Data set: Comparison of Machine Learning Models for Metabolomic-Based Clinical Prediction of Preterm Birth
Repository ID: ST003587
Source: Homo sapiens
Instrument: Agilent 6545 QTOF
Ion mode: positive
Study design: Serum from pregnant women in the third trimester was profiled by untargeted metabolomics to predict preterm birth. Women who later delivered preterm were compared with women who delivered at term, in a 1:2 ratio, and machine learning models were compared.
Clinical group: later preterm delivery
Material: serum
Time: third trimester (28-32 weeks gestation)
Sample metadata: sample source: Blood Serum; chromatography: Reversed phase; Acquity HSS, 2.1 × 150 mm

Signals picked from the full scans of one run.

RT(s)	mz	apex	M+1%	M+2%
113	147.052	7.1e2	-	-
113	187.057	1.9e3	-	-
113	85.498	6.2e2	-	-
114	235.034	3.7e3	-	-
114	116.017	8.9e2	-	-
114	119.090	5.2e2	-	-
114	210.074	2.2e3	-	-
114	247.113	6.7e2	-	-
114	217.099	5.4e2	-	-
114	293.146	1.9e3	-	-
115	196.094	2.1e3	-	-
115	223.105	1.7e3	-	-
115	90.091	1.2e3	-	-
115	269.112	5.7e2	-	-
116	171.020	2.8e3	-	-
116	269.185	1.3e3	-	-
116	178.010	5.9e2	-	-
116	100.076	1.2e3	-	-
116	124.544	6.9e2	-	-
117	181.058	9.8e2	-	-
117	138.053	5.3e2	-	-
118	147.002	3.1e3	-	-
118	277.058	8.5e2	-	-
118	231.084	3.7e3	8	-
118	139.033	2.7e3	-	-
119	273.094	9.7e2	-	-
119	246.206	9.2e2	-	-
119	217.038	6.8e2	-	-
119	113.523	1.2e3	-	-
119	204.123	2.4e3	-	-
119	162.058	1.7e3	-	-
120	145.033	1.2e3	-	-
120	234.133	2.8e3	-	-
120	182.078	1.4e3	-	-
121	217.154	3.1e3	-	-
121	183.063	1.2e3	-	-
121	262.128	7.5e2	-	-
121	185.039	5.6e2	-	-
121	120.081	7.3e2	-	-
121	195.063	5.8e2	-	-
122	239.077	1.2e3	-	-
123	88.075	8.9e2	-	-
123	170.154	6.1e2	-	-
124	188.128	6.7e2	-	-
124	239.174	6.6e2	-	-
124	198.989	5.6e2	-	-
125	321.141	5.8e2	-	-
125	181.133	5.1e2	-	-
125	246.103	2.0e3	-	-
125	107.966	6.2e2	-	-
125	159.065	5.2e2	-	-
125	144.048	2.9e3	-	-
127	127.073	1.4e3	-	-
127	198.074	3.1e3	-	-
127	164.068	1.9e3	-	-
127	189.043	1.8e3	-	-
127	281.090	6.0e2	-	-
128	122.096	1.9e3	-	-
128	88.932	8.5e2	-	-
128	118.047	6.8e2	-	-
128	81.009	6.2e2	-	-
130	187.094	3.2e3	-	-
130	242.099	7.7e2	-	-
131	191.079	3.0e3	-	-
131	227.052	1.1e3	-	-
131	186.074	7.0e2	-	-
131	132.053	9.1e2	-	-
131	124.076	5.8e2	-	-
132	99.044	1.6e3	-	-
132	155.001	1.4e3	-	-
132	162.091	1.2e3	-	-
132	240.083	1.1e3	-	-
132	101.060	9.2e2	-	-
132	943.988	7.5e2	-	-
133	98.518	6.0e2	-	-
133	139.036	1.5e3	-	-
133	247.048	1.5e3	-	-
133	320.095	1.0e3	-	-
134	124.028	1.6e3	-	-
134	98.060	5.1e2	-	-
134	157.047	3.3e3	-	-
134	267.133	6.2e2	-	-
134	120.042	5.5e2	-	-
135	228.066	5.1e2	-	-
135	204.123	1.2e3	-	-
136	171.063	3.1e3	-	-
137	182.985	1.2e3	-	-
138	247.128	1.0e3	-	-
138	228.968	7.9e2	-	-
139	216.196	6.2e2	-	-
140	177.948	5.3e2	-	-
140	155.068	6.1e2	-	-
140	214.118	7.2e2	-	-
141	237.112	5.3e2	-	-
141	149.020	6.8e2	-	-
142	164.032	1.2e3	-	-
143	367.148	5.4e2	-	-
144	195.082	2.8e3	-	-
144	188.127	6.3e2	-	-
144	247.105	6.7e2	-	-
145	279.100	5.2e2	-	-
145	130.086	3.5e3	-	-
145	111.091	2.1e3	-	-
145	142.938	6.7e2	-	-
146	157.096	3.3e3	-	-
146	164.920	7.6e2	-	-
146	485.252	5.1e2	-	-
146	136.075	1.3e3	-	-
146	229.104	8.5e2	-	-
146	217.099	5.2e2	-	-
147	202.144	2.3e3	-	-
147	152.068	1.6e3	-	-
147	168.063	1.3e3	-	-
147	163.034	1.3e3	-	-
147	215.052	7.6e2	-	-
147	305.084	7.5e2	-	-
147	209.092	3.5e3	13	-
148	169.047	3.5e3	-	-
148	227.186	1.2e3	-	-
148	211.107	5.1e2	-	-
149	275.109	7.9e2	-	-
149	139.034	6.0e2	-	-
150	224.127	5.1e2	-	-
150	226.104	7.8e2	-	-
151	471.230	1.4e3	23	-
151	172.096	1.4e3	-	-
152	282.119	1.7e3	-	-
152	122.087	1.2e3	-	-
152	225.123	9.0e2	-	-
152	189.072	7.4e2	-	-
152	148.076	5.7e2	-	-
152	243.083	1.8e3	-	-
152	279.131	7.1e2	-	-
152	280.091	5.4e2	-	-
152	105.069	1.3e3	-	-
152	119.072	9.7e2	-	-
152	231.029	9.5e2	-	-
152	250.038	8.7e2	-	-
153	210.050	2.5e3	-	-
153	77.039	2.5e3	-	-
153	91.054	2.3e3	-	-
153	185.078	1.8e3	-	-
153	283.165	1.6e3	19	-
153	93.070	1.5e3	-	-
153	102.046	1.3e3	-	-
153	273.094	7.3e2	-	-
153	118.065	6.6e2	-	-
153	167.068	6.1e2	-	-
153	98.060	5.5e2	-	-
153	328.138	1.5e3	19	-
154	296.079	8.2e2	-	-
154	211.057	7.6e2	-	-
155	92.536	1.2e3	-	-
155	189.043	2.3e3	-	-
155	118.047	1.6e3	-	-
155	87.081	1.2e3	-	-
155	265.154	8.7e2	-	-
156	175.107	1.2e3	-	-
157	310.127	5.1e2	-	-
157	222.127	1.0e3	-	-
158	221.126	1.0e3	-	-
158	203.052	1.9e3	-	-
159	184.028	8.6e2	-	-
159	90.028	8.7e2	-	-
159	159.065	5.6e2	-	-
160	158.118	1.9e3	-	-
161	114.091	1.9e3	-	-
161	240.101	5.3e2	-	-
161	90.091	3.4e3	-	-
161	173.080	1.0e3	-	-
161	285.177	3.3e3	15	-
161	212.035	2.2e3	-	-
161	216.054	6.1e2	-	-
162	204.123	1.5e3	-	-
162	106.041	6.7e2	-	-
162	125.071	1.7e3	-	-
162	261.059	6.5e2	-	-
163	193.066	5.6e2	-	-
164	190.143	9.2e2	-	-
164	187.094	1.1e3	-	-
164	180.101	6.4e2	-	-
165	270.144	6.2e2	-	-
165	181.083	5.2e2	-	-
165	139.075	7.2e2	-	-
166	239.174	5.2e2	-	-
166	186.074	1.0e3	-	-
166	205.044	1.6e3	-	-
167	125.060	6.9e2	-	-
167	217.104	6.4e2	-	-
167	326.243	9.2e2	-	-
167	164.068	1.3e3	-	-
167	195.063	7.3e2	-	-
167	169.083	6.0e2	-	-
168	81.520	1.4e3	-	-
169	168.063	3.4e3	-	-
169	224.126	8.5e2	-	-
169	128.951	8.5e2	-	-
169	205.094	7.2e2	-	-
169	203.114	6.4e2	-	-
170	321.141	3.6e3	18	-
